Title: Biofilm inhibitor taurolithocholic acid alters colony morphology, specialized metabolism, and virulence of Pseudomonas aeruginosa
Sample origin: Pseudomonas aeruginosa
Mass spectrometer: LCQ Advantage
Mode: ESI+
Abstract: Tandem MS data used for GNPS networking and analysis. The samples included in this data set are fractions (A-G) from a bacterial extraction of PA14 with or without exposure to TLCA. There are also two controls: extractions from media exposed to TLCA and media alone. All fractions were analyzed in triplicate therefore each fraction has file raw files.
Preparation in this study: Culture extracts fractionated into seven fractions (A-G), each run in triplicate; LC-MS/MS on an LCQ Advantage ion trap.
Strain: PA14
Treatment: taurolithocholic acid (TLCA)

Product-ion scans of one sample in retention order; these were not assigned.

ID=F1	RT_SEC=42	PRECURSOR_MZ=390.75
# Mass  relative abundance
278.66  590
277.99  22
260.28  163
259.06  35
166.63  424
148.86  1000
112.08  24
$$$$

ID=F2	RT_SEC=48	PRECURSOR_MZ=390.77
# Mass  relative abundance
278.67  577
278.00  23
260.37  192
166.60  393
149.60  33
148.86  1000
112.32  26
$$$$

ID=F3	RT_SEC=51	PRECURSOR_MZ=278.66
# Mass  relative abundance
279.05  33
259.30  49
204.42  1000
203.21  43
166.58  356
148.72  641
$$$$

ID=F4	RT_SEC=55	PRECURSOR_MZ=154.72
# Mass  relative abundance
154.59  152
137.08  1000
135.35  847
126.78  629
119.03  688
98.64  312
96.81  274
94.86  240
80.77  276
$$$$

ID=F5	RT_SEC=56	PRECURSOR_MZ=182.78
# Mass  relative abundance
182.74  115
164.57  34
154.68  1000
153.66  27
139.71  27
126.66  133
125.53  23
98.43  25
$$$$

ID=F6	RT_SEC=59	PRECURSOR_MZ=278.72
# Mass  relative abundance
246.87  168
242.90  21
206.35  58
204.59  1000
196.55  56
166.74  480
148.73  426
112.71  51
$$$$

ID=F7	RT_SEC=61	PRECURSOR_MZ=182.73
# Mass  relative abundance
182.70  135
164.81  63
154.64  1000
126.61  163
$$$$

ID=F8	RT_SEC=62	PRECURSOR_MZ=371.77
# Mass  relative abundance
355.72  668
354.80  1000
312.00  40
285.68  23
239.48  34
146.85  47
128.39  80
110.54  21
$$$$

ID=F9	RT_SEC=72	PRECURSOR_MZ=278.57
# Mass  relative abundance
242.73  142
235.97  160
204.47  1000
203.27  211
189.72  78
166.71  260
162.96  152
160.78  118
149.48  241
148.64  533
$$$$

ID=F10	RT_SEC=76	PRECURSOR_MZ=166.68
# Mass  relative abundance
166.69  132
148.79  1000
120.62  201
108.92  347
106.88  610
$$$$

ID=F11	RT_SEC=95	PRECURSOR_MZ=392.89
# Mass  relative abundance
280.48  209
279.72  1000
278.73  409
278.10  51
261.32  243
260.32  134
167.67  118
166.64  246
149.87  341
148.83  831
$$$$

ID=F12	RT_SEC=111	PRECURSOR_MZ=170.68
# Mass  relative abundance
170.89  497
152.73  1000
142.86  64
138.51  113
124.40  144
110.47  61
106.14  61
96.62  282
94.75  159
92.76  422
$$$$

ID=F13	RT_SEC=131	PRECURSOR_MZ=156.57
# Mass  relative abundance
156.68  120
138.59  1000
137.21  293
127.30  266
109.84  134
98.36  99
94.76  386
84.64  342
83.67  182
57.63  149
$$$$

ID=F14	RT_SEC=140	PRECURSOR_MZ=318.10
# Mass  relative abundance
309.25  364
300.29  92
286.09  1000
282.72  121
264.08  115
263.42  699
254.79  121
250.57  94
244.81  88
243.93  137
$$$$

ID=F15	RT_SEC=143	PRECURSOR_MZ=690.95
# Mass  relative abundance
691.23  1000
681.68  770
675.80  430
673.21  333
627.32  351
626.69  345
622.78  887
611.55  345
598.69  354
554.41  556
$$$$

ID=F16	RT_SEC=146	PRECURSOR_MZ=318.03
# Mass  relative abundance
309.26  269
300.41  165
286.78  68
286.02  1000
282.81  101
263.50  883
254.88  182
250.58  71
244.79  55
243.87  120
$$$$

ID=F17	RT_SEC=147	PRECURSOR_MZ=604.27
# Mass  relative abundance
604.07  1000
587.16  30
586.05  28
488.99  555
460.96  29
407.98  97
407.01  65
359.96  36
244.89  29
243.93  35
$$$$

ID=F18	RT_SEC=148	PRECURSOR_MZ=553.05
# Mass  relative abundance
553.06  1000
536.03  82
439.90  38
406.85  61
342.91  570
325.82  30
310.00  74
243.88  944
210.63  28
$$$$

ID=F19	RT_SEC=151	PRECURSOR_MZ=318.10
# Mass  relative abundance
309.24  354
300.38  140
286.62  209
285.95  1000
282.78  77
263.47  893
254.79  208
250.60  105
244.79  102
243.98  125
$$$$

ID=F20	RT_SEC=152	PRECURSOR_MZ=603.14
# Mass  relative abundance
603.05  1000
586.21  41
585.60  49
503.98  53
456.93  35
428.97  12
406.93  480
359.94  57
260.68  26
243.88  203
$$$$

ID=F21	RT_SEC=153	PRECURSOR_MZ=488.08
# Mass  relative abundance
487.97  813
471.00  40
470.00  88
458.21  28
341.86  136
340.91  666
244.80  375
243.92  1000
216.78  87
146.78  69
$$$$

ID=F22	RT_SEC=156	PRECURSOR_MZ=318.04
# Mass  relative abundance
309.55  207
308.85  122
300.43  175
286.08  1000
282.75  94
263.52  791
254.82  174
250.51  107
244.80  91
243.78  124
$$$$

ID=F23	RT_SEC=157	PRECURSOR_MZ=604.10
# Mass  relative abundance
604.12  1000
586.04  40
489.04  828
460.98  50
457.16  38
407.97  120
407.06  197
359.96  79
244.91  51
243.89  103
$$$$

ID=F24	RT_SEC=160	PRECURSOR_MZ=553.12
# Mass  relative abundance
553.04  1000
536.00  81
439.88  58
406.99  55
342.90  476
309.93  62
243.87  790
226.95  32
196.64  25
$$$$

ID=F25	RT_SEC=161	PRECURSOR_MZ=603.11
# Mass  relative abundance
603.07  1000
586.15  65
585.03  29
503.96  44
456.88  25
406.92  463
359.76  30
260.71  27
243.89  165
$$$$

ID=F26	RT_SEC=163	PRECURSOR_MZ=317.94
# Mass  relative abundance
309.32  315
301.01  46
300.40  135
286.08  1000
282.73  155
263.52  637
254.78  211
250.52  77
244.89  113
243.98  119
$$$$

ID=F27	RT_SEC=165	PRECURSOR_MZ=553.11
# Mass  relative abundance
553.05  1000
535.99  79
534.92  28
439.98  43
406.95  37
342.92  409
325.38  16
310.11  31
243.81  705
226.82  22
$$$$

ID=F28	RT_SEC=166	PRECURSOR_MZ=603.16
# Mass  relative abundance
603.08  1000
586.07  63
504.02  39
457.02  16
406.94  646
359.92  37
260.86  34
243.90  174
$$$$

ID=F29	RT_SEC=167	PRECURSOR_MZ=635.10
# Mass  relative abundance
635.08  1000
617.10  709
599.29  23
571.16  544
553.16  32
526.09  57
391.99  180
391.09  196
373.82  27
244.77  61
$$$$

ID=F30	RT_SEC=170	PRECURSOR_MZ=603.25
# Mass  relative abundance
603.06  1000
586.13  34
585.03  16
503.90  42
457.00  18
406.94  339
389.71  9
359.95  75
260.81  12
243.90  122
$$$$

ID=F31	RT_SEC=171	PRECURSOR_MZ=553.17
# Mass  relative abundance
553.02  1000
536.10  68
535.08  31
439.85  46
424.88  21
406.93  55
342.87  447
309.79  53
244.96  25
243.84  894
$$$$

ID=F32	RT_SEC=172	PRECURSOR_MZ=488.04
# Mass  relative abundance
487.93  839
470.94  52
469.94  75
341.87  108
340.93  783
244.79  422
243.87  1000
226.88  44
216.76  86
146.75  141
$$$$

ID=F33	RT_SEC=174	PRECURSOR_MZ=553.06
# Mass  relative abundance
553.06  1000
536.07  99
534.96  30
440.00  69
406.89  63
342.90  631
325.72  41
309.87  57
243.81  835
196.70  20
$$$$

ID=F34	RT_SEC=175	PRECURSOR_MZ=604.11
# Mass  relative abundance
604.05  1000
587.16  34
586.21  45
489.03  562
488.38  35
408.02  139
407.00  238
359.91  104
244.80  39
243.91  58
$$$$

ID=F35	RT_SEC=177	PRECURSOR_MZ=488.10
# Mass  relative abundance
488.00  1000
471.04  42
470.01  146
341.84  131
340.92  617
244.81  463
243.91  960
226.77  24
216.83  55
146.69  81
$$$$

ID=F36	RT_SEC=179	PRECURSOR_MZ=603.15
# Mass  relative abundance
603.06  1000
586.11  69
585.01  14
503.98  68
457.05  26
428.93  16
406.91  644
359.97  79
260.81  32
243.88  218
$$$$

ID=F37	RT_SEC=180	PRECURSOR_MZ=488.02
# Mass  relative abundance
487.96  651
470.95  37
470.05  90
341.92  117
340.91  625
244.79  434
243.89  1000
216.79  71
146.83  54
$$$$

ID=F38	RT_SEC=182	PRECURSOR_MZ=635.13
# Mass  relative abundance
635.08  1000
617.11  627
599.10  23
571.12  550
526.11  60
506.99  37
391.93  196
391.00  185
372.97  30
244.85  44
$$$$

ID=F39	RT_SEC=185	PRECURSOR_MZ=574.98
# Mass  relative abundance
575.15  1000
559.13  17
558.13  60
557.01  150
469.98  230
428.01  248
330.90  455
313.02  37
244.73  58
225.81  95
$$$$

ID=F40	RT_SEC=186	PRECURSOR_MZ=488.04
# Mass  relative abundance
487.97  868
470.90  86
470.00  136
341.88  73
340.96  717
244.81  456
243.90  1000
226.86  36
216.79  60
146.63  44
$$$$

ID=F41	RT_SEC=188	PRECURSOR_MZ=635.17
# Mass  relative abundance
635.10  1000
617.10  541
571.10  415
553.17  28
525.91  42
427.85  26
391.93  131
391.04  197
372.97  29
244.69  30
$$$$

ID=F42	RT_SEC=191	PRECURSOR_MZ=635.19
# Mass  relative abundance
635.10  1000
617.12  426
571.06  344
552.93  18
506.95  30
391.89  110
390.98  95
340.99  25
327.98  18
244.46  18
$$$$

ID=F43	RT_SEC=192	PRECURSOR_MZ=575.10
# Mass  relative abundance
575.15  1000
559.11  29
557.92  67
556.96  118
469.95  191
428.09  139
330.91  413
313.00  29
244.79  50
225.84  42
$$$$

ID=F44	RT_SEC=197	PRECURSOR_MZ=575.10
# Mass  relative abundance
575.14  1000
559.24  35
558.09  79
557.18  200
470.03  318
427.97  175
330.88  678
312.76  44
244.79  92
225.85  81
$$$$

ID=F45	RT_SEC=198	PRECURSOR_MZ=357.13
# Mass  relative abundance
356.87  1000
348.05  156
339.88  213
338.88  114
244.82  70
243.92  624
210.71  933
182.76  77
146.80  530
129.85  137
$$$$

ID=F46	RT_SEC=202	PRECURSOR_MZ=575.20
# Mass  relative abundance
575.11  1000
558.04  70
557.00  154
470.01  221
428.07  271
331.80  67
330.92  662
312.91  70
244.76  64
225.84  57
$$$$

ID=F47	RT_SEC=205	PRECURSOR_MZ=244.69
# Mass  relative abundance
244.91  41
226.76  162
225.80  28
180.90  1000
$$$$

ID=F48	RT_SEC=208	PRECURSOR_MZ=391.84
# Mass  relative abundance
392.01  48
372.85  36
278.64  794
260.34  318
259.26  38
244.94  35
166.61  502
150.02  37
148.90  1000
112.42  39
$$$$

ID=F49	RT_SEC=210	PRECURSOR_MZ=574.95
# Mass  relative abundance
575.15  995
557.94  66
557.00  389
469.97  420
428.03  565
341.99  74
330.87  1000
312.90  89
244.71  115
225.67  88
$$$$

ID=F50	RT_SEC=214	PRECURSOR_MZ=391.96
# Mass  relative abundance
391.90  32
373.86  39
278.62  1000
260.37  394
259.32  48
166.60  530
149.83  44
148.87  905
112.39  39
$$$$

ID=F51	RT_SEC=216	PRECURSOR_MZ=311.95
# Mass  relative abundance
302.33  67
301.19  146
298.56  37
297.40  51
294.88  82
229.00  32
212.95  166
196.65  1000
195.58  26
168.71  75
$$$$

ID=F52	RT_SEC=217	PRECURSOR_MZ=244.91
# Mass  relative abundance
245.02  55
236.18  37
226.62  252
200.19  24
180.92  1000
152.48  21
146.76  25
$$$$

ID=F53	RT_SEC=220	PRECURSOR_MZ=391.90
# Mass  relative abundance
391.93  47
279.74  48
278.67  1000
278.01  104
260.48  387
259.80  69
166.65  517
149.97  58
148.86  968
112.51  54
$$$$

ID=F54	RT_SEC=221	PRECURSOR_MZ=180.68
# Mass  relative abundance
180.82  695
166.32  188
163.80  266
162.73  1000
152.47  160
149.19  244
148.52  525
146.93  350
124.96  75
122.16  429
$$$$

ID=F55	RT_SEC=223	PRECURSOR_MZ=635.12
# Mass  relative abundance
635.09  1000
626.01  38
616.95  472
571.04  719
525.98  27
450.36  51
391.89  193
391.20  108
363.43  25
244.55  54
$$$$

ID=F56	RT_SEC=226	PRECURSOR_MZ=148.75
# Mass  relative abundance
148.80  406
134.55  291
133.75  309
130.72  116
129.67  189
120.68  210
116.52  1000
106.82  71
104.38  121
102.59  53
$$$$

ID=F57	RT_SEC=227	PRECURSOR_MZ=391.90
# Mass  relative abundance
279.67  67
278.60  1000
261.58  30
260.40  304
259.77  100
244.74  47
166.65  430
149.96  39
148.87  920
112.39  67
$$$$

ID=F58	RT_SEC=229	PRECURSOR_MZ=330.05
# Mass  relative abundance
330.13  125
320.74  125
311.80  1000
306.47  90
280.69  82
216.76  148
210.77  511
209.91  94
182.62  105
119.68  81
$$$$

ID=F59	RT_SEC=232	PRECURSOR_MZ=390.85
# Mass  relative abundance
390.88  38
373.07  32
278.68  617
260.43  144
244.75  61
244.02  61
166.65  440
148.87  1000
146.84  64
112.52  51
$$$$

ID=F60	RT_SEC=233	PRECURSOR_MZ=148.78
# Mass  relative abundance
148.84  534
138.65  150
134.38  509
133.19  31
130.36  90
120.79  252
119.63  44
116.50  1000
114.80  32
72.77  81
$$$$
